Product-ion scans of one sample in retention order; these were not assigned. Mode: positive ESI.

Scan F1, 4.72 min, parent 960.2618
mz = [235.098,352.997,412.951,449.259,550.376,580.989,935.097,957.762,958.329,958.695]
intensity = [551,704,563,653,525,500,615,563,615,999]

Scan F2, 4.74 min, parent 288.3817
mz = [116.111,144.102,205.128,225.145,231.128,241.236,242.244,273.144,273.212,286.288]
intensity = [999,637,680,579,710,608,652,680,680,652]

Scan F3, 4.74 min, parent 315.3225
mz = [158.966,159.122,222.060,254.910,261.126,267.231,272.950,273.065,295.246,296.194]
intensity = [979,874,854,791,979,979,874,958,916,999]

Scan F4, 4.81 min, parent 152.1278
mz = [94.040,102.042,110.010,111.008,114.043,120.059,129.066,132.005,132.037,150.134]
intensity = [344,913,551,620,999,913,913,517,965,672]

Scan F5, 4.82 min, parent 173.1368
mz = [115.961,130.017,130.037,132.004,132.041,134.942,137.098,145.066,150.016,157.989]
intensity = [766,999,599,866,882,599,799,766,999,549]

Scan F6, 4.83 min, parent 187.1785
mz = [82.103,100.994,118.033,128.947,129.962,145.954,146.987,153.022,165.074,167.986]
intensity = [785,875,767,803,732,910,803,749,999,964]

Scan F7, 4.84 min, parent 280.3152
mz = [122.059,167.087,171.180,181.917,197.926,222.962,233.068,235.975,265.254,278.145]
intensity = [770,851,737,655,721,803,999,639,671,721]

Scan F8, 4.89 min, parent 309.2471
mz = [116.059,145.099,155.050,167.084,208.062,234.102,235.073,255.103,255.126,266.789]
intensity = [710,662,614,650,686,734,771,999,626,638]

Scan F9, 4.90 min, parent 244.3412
mz = [107.969,174.032,180.129,189.818,206.038,214.086,226.251,230.158,232.871,242.121]
intensity = [636,519,999,571,558,532,415,389,376,441]

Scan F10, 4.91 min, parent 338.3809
mz = [134.998,145.968,193.006,242.917,245.956,263.892,270.163,276.968,283.215,296.085]
intensity = [933,955,732,999,910,999,844,799,910,732]

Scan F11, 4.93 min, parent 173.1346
mz = [75.033,118.934,127.967,132.007,146.997,149.132,154.127,158.121,171.063,171.137]
intensity = [646,536,500,999,512,378,451,573,414,633]

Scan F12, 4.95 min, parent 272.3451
mz = [137.982,163.113,209.097,211.093,211.984,212.094,224.239,230.947,254.247,270.160]
intensity = [267,244,235,194,226,208,235,208,999,194]

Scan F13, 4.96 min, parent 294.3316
mz = [160.134,175.028,177.034,201.122,202.994,233.025,237.092,264.115,277.215,292.198]
intensity = [999,494,367,666,413,540,425,505,436,390]

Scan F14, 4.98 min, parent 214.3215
mz = [125.985,144.081,187.120]
intensity = [767,999,906]

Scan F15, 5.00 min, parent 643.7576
mz = [225.160,229.124,300.942,501.232,591.153,610.499,626.521,626.558,627.529,628.528]
intensity = [443,463,443,505,484,463,731,536,999,463]

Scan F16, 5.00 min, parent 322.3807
mz = [213.182,243.100,282.253,282.736,283.268,304.762,305.252,313.768,314.765,315.270]
intensity = [559,519,589,500,559,999,599,959,599,559]

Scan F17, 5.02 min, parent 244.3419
mz = [160.962,169.959,192.139,209.849]
intensity = [754,387,387,999]

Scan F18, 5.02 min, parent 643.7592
mz = [413.218,419.194,498.310,534.971,563.495,609.495,626.523,627.541,633.793,641.354]
intensity = [682,733,733,782,682,899,999,849,816,749]

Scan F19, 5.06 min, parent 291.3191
mz = [146.122,150.818,160.136,194.105,198.010,227.153,242.945,248.982,289.129,289.209]
intensity = [411,401,999,411,450,401,411,529,500,411]

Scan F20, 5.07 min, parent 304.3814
mz = [95.085,138.090,139.891,181.076,225.034,234.778,251.942,260.997,285.271,286.297]
intensity = [707,676,861,999,707,676,768,722,676,753]

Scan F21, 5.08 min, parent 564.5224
mz = [167.077,205.125,207.950,248.920,252.097,286.930,359.034,380.976,437.188,561.283]
intensity = [848,886,773,999,792,848,773,754,942,754]

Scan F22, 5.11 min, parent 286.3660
mz = [116.113,125.056,173.081,182.164,197.001,218.120,241.236,243.103,268.264,269.263]
intensity = [162,146,143,146,162,135,151,171,999,305]

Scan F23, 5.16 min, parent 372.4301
mz = [170.169,213.912,222.935,253.215,253.249,254.221,307.148,327.140,331.161,351.904]
intensity = [258,273,293,999,298,383,229,209,229,263]

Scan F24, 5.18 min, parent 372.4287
mz = [107.969,253.213,254.142,294.017,310.926,311.947,313.179,363.193,364.700,370.294]
intensity = [513,999,401,457,420,476,383,411,523,420]

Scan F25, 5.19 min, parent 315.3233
mz = [132.987,143.001,150.125,171.097,257.107,293.291,299.174,301.833,313.009,313.209]
intensity = [599,636,599,726,654,690,599,726,999,672]

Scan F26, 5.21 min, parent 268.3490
mz = [131.930,151.158,156.963,188.942,194.130,205.035,226.898,245.146,250.253,251.251]
intensity = [506,622,493,532,648,532,467,817,999,493]

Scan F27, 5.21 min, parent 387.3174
mz = [119.086,141.977,147.115,227.141,285.113,292.950,304.950,331.141,332.190,345.236]
intensity = [749,749,866,799,999,833,600,733,650,666]

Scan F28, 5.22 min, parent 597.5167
mz = [91.052,373.226,375.228,492.814,503.038,559.286,561.434,578.275,595.297,595.334]
intensity = [999,728,864,762,796,745,711,762,694,762]

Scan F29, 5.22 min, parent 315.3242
mz = [131.006,182.931,216.024,220.855,239.152,262.108,265.041,299.212,299.302,313.228]
intensity = [802,838,874,553,660,589,999,802,606,517]

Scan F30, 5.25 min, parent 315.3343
mz = [149.988,156.097,157.118,206.004,248.239,270.278,277.002,295.192,305.908,313.189]
intensity = [534,758,775,792,603,551,844,551,999,844]

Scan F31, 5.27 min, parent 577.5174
mz = [186.011,227.129,256.132,309.111,363.235,379.196,393.308,541.303,555.528,557.324]
intensity = [799,784,968,738,707,861,999,677,922,861]

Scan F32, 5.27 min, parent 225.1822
mz = [109.100,116.974,127.087,165.171,182.966,186.957,199.995,214.142,222.882,223.060]
intensity = [999,850,787,701,914,829,723,829,787,978]

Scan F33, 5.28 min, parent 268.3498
mz = [160.906,163.811,170.052,197.868,214.142,238.248,260.862]
intensity = [828,914,942,999,514,999,457]

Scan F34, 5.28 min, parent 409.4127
mz = [174.905,183.084,203.175,225.079,263.236,279.900,306.218,320.930,325.253,377.258]
intensity = [555,611,611,980,721,740,481,666,999,777]

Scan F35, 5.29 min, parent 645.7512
mz = [178.063,231.113,393.298,437.203,506.202,531.108,596.030,627.288,628.589,638.168]
intensity = [619,511,999,726,500,523,511,559,666,500]

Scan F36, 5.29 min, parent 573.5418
mz = [109.113,155.079,199.146,227.159,257.113,264.063,437.199,438.196,453.665,520.764]
intensity = [611,522,588,621,621,666,999,943,710,555]

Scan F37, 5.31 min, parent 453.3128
mz = [135.005,142.126,310.235,342.303,343.136,373.065,382.831,389.996,392.212,448.792]
intensity = [781,817,836,799,690,763,999,708,763,945]

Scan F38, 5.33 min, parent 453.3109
mz = [185.011,194.074,227.909,312.152,392.164,411.963,413.264,414.259,422.770,433.101]
intensity = [816,693,795,795,713,999,917,734,857,734]

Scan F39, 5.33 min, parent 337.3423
mz = [128.985,211.006,211.090,230.874,272.973,276.016,281.186,306.274,328.679,335.214]
intensity = [999,886,829,905,829,829,924,754,791,773]

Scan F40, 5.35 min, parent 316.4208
mz = [107.967,177.090,201.150,213.894,225.083,232.134,245.063,247.137,266.267,282.287]
intensity = [733,733,749,833,932,833,799,749,833,999]

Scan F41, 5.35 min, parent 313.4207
mz = [119.965,131.090,151.077,214.113,235.102,268.265,269.272,278.282,296.246,296.294]
intensity = [522,681,579,568,465,999,636,704,465,534]

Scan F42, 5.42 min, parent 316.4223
mz = [106.083,113.969,135.003,217.107,245.121,258.090,276.145,296.297,297.696,314.322]
intensity = [630,725,767,739,602,753,561,561,547,999]

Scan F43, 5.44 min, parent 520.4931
mz = [136.012,212.886,230.941,278.932,339.142,426.945,435.011,457.883,469.329,517.347]
intensity = [749,788,711,788,673,845,711,692,999,711]

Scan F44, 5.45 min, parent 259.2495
mz = [188.169,215.092,217.964,224.069,255.254,257.066,257.104]
intensity = [835,581,708,999,763,835,908]

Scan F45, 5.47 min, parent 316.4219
mz = [135.002,139.932,215.998,219.052,228.899,245.944,247.995,261.216,263.240,314.313]
intensity = [810,867,829,848,999,829,924,829,810,810]

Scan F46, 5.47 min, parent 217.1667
mz = [116.970,137.945,146.045,159.124,161.113,170.975,193.789,196.965,215.048,215.098]
intensity = [921,411,706,686,509,706,764,881,999,999]

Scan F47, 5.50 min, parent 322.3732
mz = [107.973,130.990,179.076,185.922,188.120,246.987,259.015,262.943,277.042,307.222]
intensity = [749,749,999,696,999,874,892,803,749,767]

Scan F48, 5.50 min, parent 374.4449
mz = [132.894,255.231,256.239,264.973,274.907,282.272,285.907,290.982,299.054,328.650]
intensity = [635,999,770,419,689,635,702,486,486,689]

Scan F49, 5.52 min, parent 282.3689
mz = [105.078,206.896,228.102,244.150,252.273,263.133,264.269,265.008,265.250,266.279]
intensity = [703,419,518,345,777,555,999,395,617,493]

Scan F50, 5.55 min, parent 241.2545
mz = [113.074,146.977,154.943,158.072,159.971,166.129,198.961,217.008,223.090,232.085]
intensity = [851,999,721,869,740,833,703,703,833,851]

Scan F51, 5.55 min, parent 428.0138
mz = [152.956,239.097,271.044,325.789,360.035,361.947,366.828,382.015,387.012,425.212]
intensity = [861,896,999,913,982,810,879,896,896,827]

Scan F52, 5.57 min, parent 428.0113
mz = [158.981,224.892,238.995,272.878,307.163,309.199,365.898,387.012,419.276,419.361]
intensity = [763,781,836,872,999,872,781,763,799,836]

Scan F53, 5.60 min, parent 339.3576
mz = [183.855,219.179,239.121,247.240,279.118,300.901,300.980,307.232,325.196,337.102]
intensity = [265,222,80,204,284,247,247,204,105,999]

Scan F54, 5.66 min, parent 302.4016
mz = [165.069,196.095,254.283,255.285,267.189,283.929,284.293,284.335,285.301,300.877]
intensity = [223,201,156,165,129,178,999,174,388,152]

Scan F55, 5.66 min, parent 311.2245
mz = [135.000,191.139,201.865,215.857,264.157,275.157,275.193,293.867]
intensity = [240,999,760,760,859,780,980,640]

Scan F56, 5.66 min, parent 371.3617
mz = [97.100,128.969,243.212,254.038,255.225,307.878,311.120,314.116,347.658,369.217]
intensity = [905,848,811,923,999,980,848,792,905,792]

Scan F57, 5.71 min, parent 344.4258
mz = [85.116,124.987,229.010,232.164,255.232,256.244,282.269,291.186,303.246,324.225]
intensity = [225,268,250,262,999,311,231,274,335,274]

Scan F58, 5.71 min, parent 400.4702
mz = [119.086,122.976,135.123,181.055,234.017,279.275,281.250,282.254,314.900,370.319]
intensity = [266,316,350,233,233,272,999,505,233,278]

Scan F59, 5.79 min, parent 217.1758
mz = [120.952,128.978,133.967,177.220,194.977,215.054]
intensity = [660,999,803,89,803,624]

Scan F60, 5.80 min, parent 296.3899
mz = [116.977,139.128,181.202,211.174,213.886,241.036,264.122,266.306,279.255,294.243]
intensity = [677,596,629,580,548,999,629,629,612,854]

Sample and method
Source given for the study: Homo sapiens
Mass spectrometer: maXis
Preparation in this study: Moist swabs (50% ethanol), extracted in ethanol-water (1:1); reverse-phase C18 LC, ESI positive, Bruker maXis Impact MS/MS.
Project: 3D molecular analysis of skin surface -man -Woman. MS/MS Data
